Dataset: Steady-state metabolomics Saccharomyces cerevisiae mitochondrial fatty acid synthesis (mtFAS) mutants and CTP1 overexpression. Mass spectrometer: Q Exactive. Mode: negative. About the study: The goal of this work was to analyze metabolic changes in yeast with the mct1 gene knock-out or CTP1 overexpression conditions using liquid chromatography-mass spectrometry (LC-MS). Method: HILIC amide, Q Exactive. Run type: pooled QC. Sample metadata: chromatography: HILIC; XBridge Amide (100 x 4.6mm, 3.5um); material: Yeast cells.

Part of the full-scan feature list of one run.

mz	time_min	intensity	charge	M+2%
108.040	4.92	3.0e6	-	-
121.028	4.92	2.8e6	-	-
97.005	4.92	2.8e6	-	-
81.046	4.92	2.7e6	-	-
82.041	4.93	4.4e6	-	-
283.264	4.94	1.6e6	-	-
563.347	4.94	9.6e5	-	-
81.046	4.95	2.5e6	-	-
120.061	4.95	1.3e6	-	-
108.034	4.95	1.2e6	-	-
118.044	4.95	9.6e5	-	-
538.315	4.96	4.2e6	-	-
82.030	4.96	5.1e6	-	-
103.018	4.96	1.0e6	-	-
121.028	4.97	4.0e6	-	-
97.005	4.97	2.9e6	-	-
124.016	4.97	1.7e6	-	-
106.045	4.97	5.5e6	-	-
145.040	4.97	1.6e6	-	-
136.892	4.98	4.8e6	-	-
192.034	4.98	4.2e6	-	-
114.056	4.98	2.7e6	-	-
135.895	4.98	2.0e6	-	-
112.986	4.98	2.0e6	-	-
170.024	4.98	1.6e6	-	-
182.989	4.98	9.9e5	-	-
135.971	4.99	1.5e6	-	-
132.868	4.99	9.9e5	-	-
132.901	4.99	9.8e5	-	-
82.030	5.01	6.1e6	-	-
81.046	5.01	3.3e6	-	-
135.057	5.01	1.9e6	-	-
118.044	5.01	1.1e6	-	-
120.061	5.01	1.0e6	-	-
538.315	5.02	4.8e6	-	-
251.069	5.03	1.3e6	-	-
202.110	5.03	1.2e6	-	-
203.069	5.03	9.9e5	-	-
250.085	5.03	1.8e6	-	-
221.058	5.03	1.1e6	-	-
142.016	5.04	1.1e6	-	-
103.018	5.04	1.1e6	-	-
134.042	5.04	1.4e6	-	-
121.028	5.05	4.7e6	-	-
131.041	5.05	4.6e6	-	-
132.040	5.05	3.7e6	-	-
144.044	5.05	3.4e6	-	-
141.021	5.05	3.3e6	-	-
102.010	5.05	3.1e6	-	-
97.005	5.05	3.0e6	-	-
118.005	5.05	3.0e6	-	-
81.046	5.05	2.7e6	-	-
156.032	5.05	1.6e6	-	-
101.000	5.05	1.4e6	-	-
168.032	5.05	1.3e6	-	-
169.040	5.05	1.0e6	-	-
80.002	5.05	9.6e5	-	-
106.046	5.05	1.7e6	-	-
144.032	5.05	9.6e5	-	-
536.319	5.06	2.6e6	-	-
627.364	5.06	2.4e6	-	-
106.045	5.07	4.2e6	-	-
135.057	5.07	1.7e6	-	-
136.892	5.08	3.1e6	-	-
112.986	5.08	1.1e6	-	-
106.037	5.09	3.1e6	-	-
528.286	5.10	3.1e6	-	-
197.058	5.10	2.7e6	-	-
277.095	5.10	1.3e6	-	-
103.018	5.10	1.2e6	-	-
180.032	5.10	1.1e6	-	-
194.047	5.10	1.1e6	-	-
118.045	5.10	1.0e6	-	-
145.016	5.11	2.0e6	-	-
114.010	5.11	1.2e6	-	-
106.048	5.11	1.1e6	-	-
92.029	5.11	1.1e6	-	-
106.037	5.11	3.2e6	-	-
131.041	5.13	3.2e6	-	-
147.040	5.13	1.5e6	-	-
120.061	5.13	1.1e6	-	-
90.013	5.14	1.5e6	-	-
91.013	5.14	1.0e6	-	-
82.041	5.15	5.0e6	-	-
135.045	5.16	5.2e6	-	-
106.036	5.17	1.5e6	-	-
103.018	5.17	1.1e6	-	-
124.016	5.18	1.7e6	-	-
106.048	5.18	1.4e6	-	-
142.016	5.18	9.6e5	-	-
162.042	5.18	1.1e6	-	-
136.892	5.19	6.1e6	-	-
192.034	5.19	2.1e6	-	-
170.024	5.19	1.5e6	-	-
112.986	5.19	9.6e5	-	-
101.000	5.20	1.1e6	-	-
228.053	5.20	1.0e6	-	-
173.058	5.20	1.3e6	-	-
145.040	5.20	1.2e6	-	-
81.046	5.21	2.7e6	-	-
163.026	5.22	1.1e6	-	-
82.030	5.22	5.2e6	-	-
111.020	5.22	3.6e6	-	-
97.005	5.22	2.7e6	-	-
144.044	5.22	2.6e6	-	-
77.014	5.22	2.0e6	-	-
84.029	5.22	2.0e6	-	-
214.093	5.22	1.6e6	-	-
120.044	5.22	1.4e6	-	-
108.034	5.22	1.3e6	-	-
130.029	5.22	1.3e6	-	-
211.063	5.22	1.2e6	-	-
103.018	5.22	1.1e6	-	-
82.041	5.22	5.3e6	-	-
135.036	5.23	6.0e6	-	-
207.089	5.24	9.7e5	-	-
85.004	5.24	6.1e6	-	-
234.957	5.24	1.9e6	-	-
135.971	5.24	1.8e6	-	-
112.986	5.24	1.3e6	-	-
170.024	5.24	1.1e6	-	-
82.041	5.25	4.7e6	-	-
136.892	5.27	2.9e6	-	-
134.042	5.28	1.4e6	-	-
106.046	5.28	9.5e5	-	-
293.052	5.29	3.7e6	-	-
553.334	5.29	2.6e6	-	-
82.041	5.29	4.2e6	-	-
234.957	5.29	2.9e6	-	-
136.892	5.29	2.8e6	-	-
279.039	5.29	2.0e6	-	-
255.233	5.29	1.5e6	-	-
309.026	5.30	2.0e6	-	-
106.037	5.30	1.5e6	-	-
146.028	5.31	1.2e6	-	-
82.030	5.33	4.8e6	-	-
121.028	5.33	4.2e6	-	-
132.040	5.33	3.2e6	-	-
131.041	5.33	3.2e6	-	-
135.057	5.33	1.9e6	-	-
123.032	5.33	1.6e6	-	-
103.018	5.33	1.1e6	-	-
90.013	5.33	1.1e6	-	-
121.056	5.33	2.4e6	-	-
145.040	5.33	1.3e6	-	-
226.093	5.33	1.3e6	-	-
148.016	5.34	1.2e6	-	-
82.041	5.35	4.9e6	-	-
81.046	5.35	3.4e6	-	-
279.111	5.35	1.5e6	-	-
217.084	5.35	1.3e6	-	-
294.111	5.35	1.3e6	-	-
268.132	5.35	9.8e5	-	-
148.063	5.35	3.0e6	-	-
110.025	5.35	1.4e6	-	-
82.030	5.36	5.3e6	-	-
291.111	5.36	1.6e6	-	-
197.066	5.36	9.8e5	-	-
136.892	5.36	3.7e6	-	-
135.971	5.36	1.0e6	-	-
151.099	5.37	1.0e6	-	-
538.315	5.37	4.2e6	-	-
293.052	5.37	3.8e6	-	-
309.026	5.37	2.1e6	-	-
117.929	5.38	1.8e6	-	-
234.957	5.38	4.2e6	-	-
279.039	5.38	2.7e6	-	-
192.990	5.38	1.2e6	-	-
82.030	5.40	4.2e6	-	-
106.038	5.40	2.4e6	-	-
106.046	5.40	1.7e6	-	-
224.058	5.40	1.4e6	-	-
106.049	5.41	1.0e6	-	-
629.351	5.42	3.1e6	-	-
530.283	5.42	1.2e6	-	-
92.029	5.42	2.0e6	-	-
134.024	5.42	9.6e5	-	-
103.018	5.43	1.3e6	-	-
184.027	5.43	9.4e5	-	-
234.957	5.43	3.0e6	-	-
142.016	5.43	1.0e6	-	-
309.026	5.44	2.3e6	-	-
82.041	5.45	5.5e6	-	-
82.030	5.45	4.6e6	-	-
110.073	5.45	1.5e6	-	-
265.084	5.45	1.1e6	-	-
120.061	5.46	1.7e6	-	-
309.122	5.46	9.9e5	-	-
97.005	5.46	2.8e6	-	-
185.058	5.46	1.3e6	-	-
133.057	5.46	1.2e6	-	-
164.058	5.46	1.1e6	-	-
159.031	5.46	6.6e6	-	-
182.047	5.46	6.2e6	1	-
170.047	5.46	6.1e6	-	-
108.021	5.46	4.9e6	-	-
223.074	5.46	4.9e6	-	-
117.021	5.46	4.6e6	-	-
121.028	5.46	4.0e6	-	-
187.074	5.46	3.9e6	-	-
238.085	5.46	3.5e6	-	-
141.021	5.46	3.4e6	-	-
144.044	5.46	3.2e6	-	-
146.047	5.46	2.9e6	-	-
186.042	5.46	2.8e6	-	-
102.010	5.46	2.7e6	-	-
176.058	5.46	2.5e6	-	-
124.016	5.46	2.5e6	-	-
77.014	5.46	1.9e6	-	-
133.016	5.46	1.8e6	-	-
156.032	5.46	1.8e6	-	-
226.085	5.46	1.8e6	-	-
94.005	5.46	1.8e6	-	-
122.056	5.46	1.8e6	-	-
198.042	5.46	1.7e6	-	-
171.031	5.46	1.7e6	-	-
129.034	5.46	1.7e6	-	-
175.026	5.46	1.6e6	-	-
130.029	5.46	1.5e6	-	-
101.000	5.46	1.5e6	-	-
209.058	5.46	1.4e6	-	-
204.053	5.46	1.3e6	-	-
221.058	5.46	1.3e6	-	-
251.069	5.46	1.2e6	-	-
213.053	5.46	1.1e6	-	-
80.002	5.46	1.1e6	-	-
128.026	5.46	9.8e5	-	-
269.079	5.46	9.5e5	-	-
121.016	5.46	9.4e5	-	-
168.032	5.47	1.3e6	-	-
303.111	5.47	1.2e6	-	-
528.286	5.48	3.5e6	-	-
82.041	5.49	4.8e6	-	-
234.957	5.49	3.2e6	-	-
81.046	5.49	2.9e6	-	-
279.039	5.49	2.6e6	-	-
529.290	5.50	1.2e6	-	-
629.352	5.50	3.8e6	1	-
553.334	5.50	3.5e6	-	-
93.029	5.50	1.1e6	-	-
82.030	5.50	6.3e6	-	-
82.041	5.50	5.5e6	-	-
106.038	5.50	2.9e6	-	-
538.315	5.51	5.2e6	-	-
243.062	5.51	5.2e6	-	-
293.052	5.51	4.7e6	1	-
309.026	5.51	3.0e6	-	-
530.283	5.51	1.3e6	-	-
192.990	5.52	1.0e6	-	-
145.028	5.52	1.1e6	-	-
281.249	5.53	9.4e5	-	-
293.127	5.54	1.2e6	-	-
82.041	5.55	4.9e6	-	-
106.045	5.55	4.8e6	-	-
131.041	5.55	4.5e6	-	-
108.040	5.55	4.3e6	-	-
121.028	5.55	3.9e6	-	-
97.005	5.55	3.2e6	-	-
102.010	5.55	2.9e6	-	-
124.015	5.55	2.6e6	-	-
197.058	5.55	2.4e6	-	-
198.042	5.55	2.1e6	-	-
106.047	5.55	2.0e6	-	-
108.034	5.55	1.7e6	-	-
103.018	5.55	1.6e6	-	-
185.071	5.55	1.5e6	-	-
168.032	5.55	1.5e6	-	-
142.016	5.55	1.4e6	-	-
225.053	5.55	1.2e6	-	-
185.066	5.55	1.1e6	-	-
144.032	5.55	1.0e6	-	-
122.040	5.55	9.5e5	-	-
82.030	5.55	4.9e6	-	-
132.021	5.55	4.0e6	-	-
576.342	5.55	1.4e6	-	-
256.095	5.55	9.8e5	-	-
239.069	5.56	2.4e6	-	-
123.068	5.56	1.6e6	-	-
186.086	5.56	1.0e6	-	-
241.121	5.56	1.2e6	-	-
151.099	5.57	1.3e6	-	-
529.290	5.57	9.8e5	-	-
82.030	5.57	4.1e6	-	-
101.000	5.58	1.3e6	-	-
180.032	5.58	9.6e5	-	-
120.021	5.58	7.0e6	-	-
147.031	5.58	7.0e6	-	-
182.047	5.58	7.0e6	-	-
155.037	5.58	6.7e6	-	-
159.031	5.58	6.1e6	-	-
170.047	5.58	5.1e6	-	-
108.021	5.58	4.6e6	-	-
121.028	5.58	4.1e6	-	-
117.021	5.58	3.9e6	-	-
144.044	5.58	3.1e6	-	-
97.005	5.58	2.9e6	-	-
141.021	5.58	2.8e6	-	-
186.042	5.58	2.7e6	-	-
174.042	5.58	2.6e6	-	-
118.005	5.58	2.5e6	-	-
144.021	5.58	2.4e6	-	-
145.016	5.58	2.3e6	-	-
77.014	5.58	1.9e6	-	-
121.056	5.58	1.8e6	-	-
171.031	5.58	1.7e6	-	-
197.047	5.58	1.4e6	-	-
108.034	5.58	1.2e6	-	-
134.056	5.58	1.2e6	-	-
118.045	5.58	1.1e6	-	-
121.005	5.58	1.1e6	-	-
183.042	5.58	1.0e6	-	-
105.034	5.58	9.8e5	-	-
82.041	5.59	4.5e6	-	-
151.026	5.59	1.1e6	-	-
528.286	5.60	3.1e6	-	-
283.264	5.60	1.9e6	-	-
82.030	5.61	5.2e6	-	-
82.041	5.61	4.9e6	-	-
81.046	5.61	3.1e6	-	-
119.049	5.61	1.9e6	-	-
137.060	5.61	9.8e5	-	-
234.957	5.61	3.5e6	-	-
279.039	5.61	1.5e6	-	-
136.029	5.62	2.5e6	-	-
293.052	5.63	4.7e6	-	-
309.026	5.63	2.4e6	-	-
82.030	5.64	4.9e6	-	-
106.005	5.64	1.3e6	-	-
176.066	5.64	1.1e6	-	-
106.045	5.64	4.7e6	-	-
121.028	5.64	2.9e6	-	-
144.044	5.64	2.7e6	-	-
97.005	5.64	2.6e6	-	-
171.031	5.64	1.9e6	-	-
106.046	5.64	1.8e6	-	-
129.034	5.64	1.5e6	-	-
92.014	5.64	1.4e6	-	-
134.040	5.64	1.3e6	-	-
106.048	5.64	1.1e6	-	-
103.018	5.64	1.0e6	-	-
82.030	5.65	5.5e6	-	-
190.082	5.65	9.9e5	-	-
108.034	5.65	9.6e5	-	-
126.031	5.65	9.8e5	-	-
293.052	5.66	3.6e6	-	-
263.105	5.66	1.5e6	-	-
82.041	5.67	6.0e6	-	-
92.029	5.67	1.9e6	-	-
95.062	5.67	1.1e6	-	-
538.315	5.68	5.6e6	-	-
82.030	5.68	3.7e6	-	-
134.052	5.68	1.2e6	-	-
134.895	5.68	2.2e6	-	-
234.957	5.68	1.6e6	-	-
120.061	5.70	1.3e6	-	-
97.005	5.70	1.9e6	-	-
254.116	5.72	3.0e6	-	-
82.030	5.73	6.3e6	-	-
82.041	5.73	5.9e6	-	-
452.280	5.74	1.9e6	1	-
147.040	5.74	1.1e6	-	-
201.098	5.74	9.4e5	-	-
110.036	5.74	4.9e6	-	-
134.073	5.74	3.5e6	-	-
81.046	5.74	3.4e6	-	-
539.319	5.74	1.7e6	-	-
234.957	5.75	2.3e6	-	-
106.045	5.76	4.4e6	-	-
106.037	5.76	1.3e6	-	-
92.029	5.76	1.1e6	-	-
143.049	5.76	1.1e6	-	-
82.041	5.76	5.0e6	-	-
124.015	5.76	2.1e6	-	-
145.016	5.76	1.8e6	-	-
156.032	5.76	1.2e6	-	-
120.061	5.77	1.3e6	-	-
266.089	5.78	1.7e6	-	-
120.021	5.80	6.1e6	-	-
82.041	5.80	5.0e6	-	-
121.028	5.80	2.8e6	-	-
84.029	5.80	1.0e6	-	-
82.041	5.82	4.5e6	-	-
81.046	5.82	3.5e6	-	-
245.078	5.83	1.3e6	-	-
526.315	5.83	1.1e6	-	-
82.030	5.84	6.1e6	-	-
81.046	5.84	3.9e6	-	-
132.061	5.84	2.4e6	-	-
79.030	5.84	2.4e6	-	-
106.045	5.84	2.3e6	-	-
107.038	5.84	2.2e6	-	-
102.010	5.84	1.9e6	-	-
103.031	5.84	1.5e6	-	-
204.078	5.84	1.1e6	-	-
127.052	5.84	1.1e6	-	-
121.041	5.84	5.7e6	-	-
82.041	5.84	5.4e6	-	-
108.057	5.84	3.8e6	-	-
97.041	5.84	3.3e6	-	-
170.073	5.84	2.5e6	-	-
